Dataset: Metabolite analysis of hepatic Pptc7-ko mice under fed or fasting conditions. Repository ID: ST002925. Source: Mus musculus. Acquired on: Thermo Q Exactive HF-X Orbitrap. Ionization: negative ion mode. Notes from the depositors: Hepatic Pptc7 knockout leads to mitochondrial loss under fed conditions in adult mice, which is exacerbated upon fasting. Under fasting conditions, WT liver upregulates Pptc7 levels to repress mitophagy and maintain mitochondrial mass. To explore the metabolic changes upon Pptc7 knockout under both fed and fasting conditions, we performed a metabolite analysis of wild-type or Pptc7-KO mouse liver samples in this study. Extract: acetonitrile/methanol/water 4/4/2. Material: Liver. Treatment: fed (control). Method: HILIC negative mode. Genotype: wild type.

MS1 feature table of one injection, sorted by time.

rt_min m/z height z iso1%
10.59 382.0998 8.3e5 - -
10.59 143.0339 5.7e5 - -
10.60 134.8937 3.0e6 - -
10.60 242.0514 2.3e6 - -
10.60 335.0749 1.7e6 - -
10.60 291.0767 1.5e6 - -
10.60 215.0322 1.3e6 - -
10.60 113.0234 1.3e6 - -
10.60 457.1696 1.2e6 1 21
10.60 433.5387 1.0e6 - -
10.60 346.1075 9.7e5 - -
10.60 231.0982 7.9e5 - -
10.60 150.0334 7.8e5 - -
10.60 808.1187 7.1e5 - -
10.61 130.0500 3.4e6 - -
10.61 318.0763 1.5e6 1 14
10.61 305.0445 1.4e6 - -
10.61 376.1011 1.2e6 1 13
10.61 85.0284 1.1e6 - -
10.61 337.1008 7.5e5 - -
10.61 114.0187 5.3e5 - -
10.61 217.0293 5.2e5 - -
10.62 87.0077 2.0e6 - -
10.62 168.9804 1.6e6 - -
10.62 148.9904 7.9e5 - -
10.62 225.0611 6.6e5 - -
10.62 314.0644 5.8e5 - -
10.62 116.0456 5.4e5 - -
10.62 278.9811 4.8e5 - -
10.62 222.0615 4.8e5 - -
10.63 560.0796 3.9e6 - -
10.63 281.9774 3.7e6 - -
10.63 337.0775 2.6e6 1 14
10.63 213.0069 2.3e6 - -
10.63 580.0463 2.2e6 1 16
10.63 191.0190 1.9e6 - -
10.63 348.0867 1.4e6 - -
10.63 310.1017 1.2e6 - -
10.63 207.9371 1.1e6 - -
10.63 190.0148 1.1e6 - -
10.63 115.0390 8.5e5 - -
10.63 119.9751 7.4e5 - -
10.63 418.0926 7.3e5 - -
10.63 137.9856 7.1e5 - -
10.63 88.9870 6.9e5 - -
10.63 287.8030 6.4e5 - -
10.63 270.1094 6.1e5 - -
10.63 260.0774 6.0e5 - -
10.63 231.0872 6.0e5 - -
10.63 506.0579 6.0e5 - -
10.63 359.9547 5.4e5 - -
10.63 155.1243 4.9e5 - -
10.64 207.0141 4.3e6 1 8
10.64 251.0034 3.1e6 - -
10.64 392.5651 2.6e6 2 31
10.64 195.9052 2.5e6 - -
10.64 103.0390 2.5e6 - -
10.64 75.0077 1.5e6 - -
10.64 388.0452 1.4e6 - -
10.64 328.9808 1.3e6 - -
10.64 636.0420 1.0e6 1 23
10.64 165.0396 1.0e6 - -
10.64 250.0070 9.1e5 - -
10.64 321.0491 8.8e5 - -
10.64 209.0297 7.8e5 - -
10.64 254.9813 7.6e5 - -
10.64 399.0260 7.5e5 - -
10.64 196.9027 7.1e5 - -
10.64 347.0804 6.6e5 - -
10.64 152.9854 5.9e5 - -
10.64 203.9997 5.7e5 - -
10.64 76.9690 5.6e5 - -
10.64 246.9548 5.3e5 - -
10.65 85.0285 3.6e6 - -
10.65 628.0563 3.6e6 1 22
10.65 389.5160 3.1e6 - -
10.65 163.0239 2.0e6 - -
10.65 177.0397 1.4e6 - -
10.65 111.0077 1.1e6 - -
10.65 166.0171 1.1e6 - -
10.65 280.9555 8.0e5 - -
10.65 605.1090 6.6e5 - -
10.65 152.0013 6.4e5 - -
10.65 160.0243 5.8e5 - -
10.66 406.0012 2.7e6 1 20
10.66 124.9999 2.6e6 - -
10.66 145.0499 2.6e6 - -
10.66 350.5274 1.1e6 - -
10.66 78.9580 8.9e5 - -
10.66 116.0343 8.0e5 - -
10.66 123.9011 6.2e5 - -
10.66 563.0678 5.6e5 - -
10.66 474.0410 5.0e5 - -
10.67 138.9697 2.7e6 - -
10.67 494.0471 5.8e5 - -
10.67 136.9903 2.1e6 - -
10.67 557.0803 7.5e5 - -
10.68 410.0504 1.2e6 - -
10.68 202.0714 1.1e6 - -
10.68 286.0934 8.8e5 - -
10.68 431.0903 7.3e5 - -
10.69 305.7959 2.6e6 - -
10.69 242.0777 7.8e5 - -
10.70 306.4310 3.7e6 - -
10.70 635.1424 3.5e6 1 32
10.70 357.1038 3.1e6 - -
10.70 366.0434 2.5e6 - -
10.70 306.3616 2.5e6 - -
10.70 304.7731 1.8e6 - -
10.70 307.3875 1.6e6 - -
10.70 146.0450 1.6e6 - -
10.70 344.0320 1.4e6 - -
10.70 303.6185 1.1e6 - -
10.70 303.3571 1.1e6 - -
10.70 308.5653 1.1e6 - -
10.70 302.1727 7.6e5 - -
10.70 310.0561 5.7e5 - -
10.70 76.6445 5.5e5 - -
10.71 228.0986 3.5e6 - -
10.71 143.0452 3.4e6 - -
10.71 210.0877 3.0e6 1 12
10.71 160.0065 2.8e6 - -
10.71 156.0291 2.2e6 - -
10.71 177.0331 1.9e6 - -
10.71 307.6720 1.8e6 - -
10.71 260.0880 1.6e6 - -
10.71 304.4838 9.5e5 - -
10.71 304.4951 9.0e5 - -
10.71 308.8330 8.8e5 - -
10.71 651.1095 7.7e5 - -
10.71 153.0661 7.6e5 - -
10.71 306.8262 7.0e5 - -
10.71 112.0393 6.7e5 - -
10.71 76.5628 6.1e5 - -
10.71 184.1084 5.8e5 - -
10.71 330.0543 5.7e5 - -
10.71 82.0288 4.9e5 - -
10.72 101.0710 2.3e6 - -
10.72 197.0562 1.1e6 - -
10.72 179.0454 8.2e5 - -
10.72 262.0858 8.1e5 - -
10.72 198.0880 7.1e5 - -
10.72 99.0553 5.4e5 - -
10.73 146.0581 3.3e6 - -
10.73 307.3960 3.3e6 - -
10.73 304.7648 3.2e6 - -
10.73 329.0609 1.6e6 - -
10.73 291.1318 1.3e6 - -
10.73 144.6334 8.1e5 - -
10.73 145.4901 8.0e5 - -
10.73 218.0664 7.5e5 - -
10.73 109.0397 6.4e5 - -
10.73 125.0346 6.2e5 - -
10.73 84.0442 4.9e5 - -
10.74 133.1114 1.7e6 - -
10.74 87.0441 1.3e6 - -
10.74 241.0491 7.4e5 - -
10.74 313.1128 8.1e5 - -
10.75 158.9108 3.3e6 - -
10.75 160.9105 2.9e6 - -
10.75 227.0644 2.8e6 - -
10.75 412.5333 1.5e6 - -
10.75 319.0265 9.8e5 - -
10.75 132.9324 9.3e5 - -
10.76 72.9920 2.8e6 - -
10.76 253.0496 1.0e6 - -
10.76 239.0341 9.0e5 - -
10.77 123.9010 1.3e6 - -
10.77 133.3904 1.1e6 - -
10.77 132.6373 1.1e6 - -
10.77 348.9354 1.0e6 - -
10.78 535.0370 3.6e6 1 19
10.78 331.9475 2.1e6 1 13
10.78 274.0251 1.5e6 - -
10.78 289.0174 7.3e5 - -
10.78 188.1033 6.2e5 - -
10.78 140.9851 5.0e5 - -
10.79 72.9920 3.1e6 - -
10.79 232.9389 2.3e6 - -
10.79 618.0851 8.8e5 1 21
10.79 133.4700 7.4e5 3 40
10.79 90.0267 6.8e5 - -
10.79 262.0932 6.4e5 - -
10.79 217.9912 6.2e5 - -
10.80 134.8934 1.7e6 1 16
10.80 146.9648 1.0e6 - -
10.80 91.0291 9.4e5 - -
10.80 373.0385 9.0e5 - -
10.80 233.9238 8.8e5 - -
10.80 125.8990 5.4e5 - -
10.80 210.9311 4.8e5 - -
10.81 235.9532 1.3e6 - -
10.81 208.9339 9.4e5 - -
10.81 216.0984 7.9e5 - -
10.81 234.9212 7.2e5 - -
10.81 116.9334 6.1e5 - -
10.81 140.9077 5.0e5 - -
10.82 355.0879 2.8e6 - -
10.82 144.0769 2.3e6 - -
10.82 310.9019 1.6e6 1 20
10.82 235.9912 1.5e6 - -
10.82 231.0982 1.4e6 - -
10.82 336.8983 1.1e6 - -
10.82 444.9233 9.8e5 1 34
10.82 426.9125 9.4e5 1 24
10.82 154.8757 7.9e5 - -
10.82 333.0587 7.2e5 - -
10.83 317.1351 3.8e6 1 16
10.83 314.9651 2.8e6 - -
10.83 386.9690 1.9e6 - -
10.83 161.0559 1.4e6 - -
10.83 313.9689 5.7e5 - -
10.83 400.0484 5.0e5 - -
10.84 207.9551 1.7e6 - -
10.84 113.0346 6.3e5 - -
10.86 146.0768 2.8e6 - -
10.86 422.0872 1.8e6 1 16
10.86 282.5216 1.8e6 2 35
10.86 323.0282 5.6e5 - -
10.86 584.0211 5.4e5 - -
10.86 643.0249 2.5e6 1 23
10.86 170.0117 1.9e6 - -
10.86 156.0267 1.4e6 - -
10.86 721.0022 1.1e6 - -
10.86 306.1192 8.4e5 - -
10.86 593.0433 7.8e5 - -
10.86 247.9897 7.3e5 - -
10.86 603.0039 6.4e5 - -
10.86 564.8045 6.0e5 - -
10.86 278.0880 5.8e5 - -
10.86 330.0141 5.7e5 - -
10.86 148.0606 5.4e5 - -
10.86 321.0647 5.1e5 - -
10.86 217.0824 4.9e5 - -
10.86 574.0590 4.8e5 - -
10.87 462.0315 2.3e6 1 21
10.87 564.1793 9.7e5 - -
10.87 320.0107 6.9e5 - -
10.87 397.9880 6.7e5 - -
10.87 230.5118 5.6e5 - -
10.87 565.9057 5.0e5 - -
10.88 268.0494 4.1e6 1 11
10.88 168.0269 2.9e6 - -
10.88 315.0809 2.3e6 - -
10.88 147.0419 1.9e6 - -
10.88 613.1399 1.8e6 1 25
10.88 228.0484 1.8e6 - -
10.88 221.0662 1.5e6 - -
10.88 485.1015 1.5e6 - -
10.88 245.9707 1.2e6 - -
10.88 247.0933 1.0e6 - -
10.88 279.0720 9.9e5 - -
10.88 183.9700 9.2e5 - -
10.88 242.0469 8.5e5 - -
10.89 254.9908 3.3e6 1 6
10.89 809.1544 8.3e5 - -
10.89 177.0396 8.1e5 - -
10.89 85.0284 6.7e5 - -
10.89 301.0651 5.3e5 - -
10.90 101.0234 4.5e6 - -
10.90 406.0921 1.2e6 - -
10.91 460.0764 4.2e6 1 15
10.91 114.0187 1.1e6 - -
10.91 562.0353 5.9e5 - -
10.91 563.1233 5.3e5 - -
10.91 99.0077 4.8e5 - -
10.92 87.0077 1.4e6 - -
10.92 662.6033 1.1e6 - -
10.92 114.9352 8.4e5 - -
10.92 229.5342 8.0e5 - -
10.93 96.9751 1.6e6 - -
10.93 136.8905 5.4e5 - -
10.94 254.9813 3.3e6 1 5
10.94 135.9700 7.6e5 - -
10.94 78.9578 5.9e5 - -
10.94 187.0716 5.1e5 - -
10.95 380.1018 1.5e6 1 17
10.96 258.0381 3.4e6 1 9
10.96 345.6390 3.1e6 1 10
10.96 350.0912 1.7e6 - -
10.96 209.0297 1.6e6 - -
10.96 346.4666 1.5e6 1 11
10.96 133.0425 1.2e6 - -
10.96 132.9865 1.2e6 - -
10.96 653.1396 1.1e6 1 30
10.96 349.0433 9.1e5 - -
10.97 135.0288 2.0e6 - -
10.97 346.4805 1.1e6 - -
10.97 267.0540 1.0e6 - -
10.97 480.0772 9.6e5 - -
10.97 171.0055 6.8e5 - -
10.98 554.1359 2.8e6 1 21
10.98 165.0396 1.5e6 - -
10.98 78.9579 1.1e6 - -
10.99 332.5320 4.4e6 2 27
10.99 665.0685 4.3e6 1 24
10.99 195.0503 4.0e6 - -
10.99 445.9806 3.2e6 1 19
10.99 175.0352 2.5e6 - -
10.99 698.1613 2.3e6 1 30
10.99 134.0461 1.7e6 - -
10.99 753.0857 1.3e6 - -
10.99 336.0754 1.2e6 - -
10.99 715.1008 1.1e6 1 36
10.99 341.0908 1.0e6 - -
10.99 343.0209 9.6e5 - -
10.99 357.1036 9.1e5 - -
10.99 368.0375 8.9e5 - -
10.99 96.9686 6.9e5 - -
10.99 402.9946 6.3e5 - -
10.99 523.9578 6.2e5 - -
10.99 687.0503 6.2e5 - -
10.99 450.0285 6.1e5 - -
10.99 120.9703 4.3e6 - -
10.99 621.0376 3.0e6 1 24
10.99 520.0207 1.9e6 1 19
10.99 310.0148 1.6e6 2 28
10.99 287.1360 6.9e5 - -
10.99 419.0136 6.5e5 - -
10.99 430.0416 6.4e5 - -
10.99 678.1885 5.8e5 - -
10.99 342.5572 5.2e5 - -
11.00 173.0559 1.4e6 - -
11.00 579.9876 9.5e5 1 27
11.00 597.9987 8.8e5 - -
11.00 75.0077 7.3e5 - -
11.00 321.1298 5.8e5 - -
11.02 313.9307 1.9e6 - -
11.02 91.0291 1.0e6 - -
11.02 236.9527 5.2e5 - -
11.02 237.9497 4.9e5 - -
11.03 208.9340 3.1e6 - -
11.03 210.9311 1.4e6 - -
11.03 313.1151 6.4e5 - -
11.03 286.9117 5.7e5 - -
11.03 272.8831 4.6e6 - -
11.03 116.9275 4.1e6 - -
11.03 336.8983 3.0e6 1 26
11.03 370.8685 2.5e6 1 30
11.03 71.0128 2.0e6 - -
11.03 314.9652 2.0e6 1 11
11.03 297.0647 1.8e6 - -
11.03 235.9912 1.7e6 - -
11.03 423.0649 1.6e6 2 27
11.03 449.0653 1.3e6 - -
11.03 343.0908 1.1e6 1 11
11.03 273.8830 9.6e5 - -
11.03 264.1088 8.9e5 - -
11.03 322.0600 8.9e5 - -
11.03 406.0017 7.3e5 - -
11.03 335.9020 7.3e5 - -
11.03 274.8802 5.4e5 - -
11.03 297.0822 5.4e5 - -
11.03 117.9277 5.3e5 - -
11.03 76.9689 5.2e5 - -
11.03 373.0998 5.0e5 - -
11.03 396.8652 4.9e5 - -
11.04 174.0512 3.1e6 1 5
11.04 192.9107 1.5e6 - -
11.04 196.9028 1.4e6 - -
11.04 293.8908 1.1e6 - -
11.04 114.9353 1.1e6 - -
11.04 209.0297 1.0e6 - -
11.04 444.0227 9.4e5 - -
11.04 116.9819 7.6e5 - -
11.04 295.0491 6.9e5 - -
11.04 136.8906 6.5e5 - -
11.04 276.9313 5.5e5 - -
11.05 134.8936 2.1e6 - -
11.05 88.9869 1.8e6 - -
11.05 158.9382 9.6e5 - -
11.05 293.9450 7.2e5 - -
11.05 334.8634 5.7e5 - -
11.05 402.0822 5.4e5 - -
11.06 322.0443 9.3e5 - -
11.06 294.8877 6.8e5 - -
11.07 233.9238 4.2e6 1 14
11.07 348.9024 3.5e6 1 16
11.07 430.0770 3.4e6 1 11
11.07 97.9584 3.4e6 - -
11.07 234.9212 3.2e6 - -
11.07 176.9404 1.6e6 - -
11.07 196.9226 1.6e6 - -
11.07 272.9215 1.4e6 - -
11.07 156.9260 1.1e6 - -
11.07 166.0171 9.9e5 - -
11.07 196.8847 7.3e5 - -
11.07 218.9439 7.1e5 - -
11.07 651.1172 6.2e5 - -
11.07 258.9211 5.4e5 - -
11.07 288.9869 5.3e5 - -
11.07 294.9421 4.8e5 - -
11.08 254.9110 4.3e6 - -
11.08 253.9140 4.0e6 1 16
11.08 330.8919 3.6e6 1 13
11.08 178.9623 2.6e6 - -
11.08 79.9563 2.2e6 - -
11.08 415.0663 1.9e6 - -
11.08 216.9089 1.8e6 - -
11.08 387.0350 1.8e6 - -
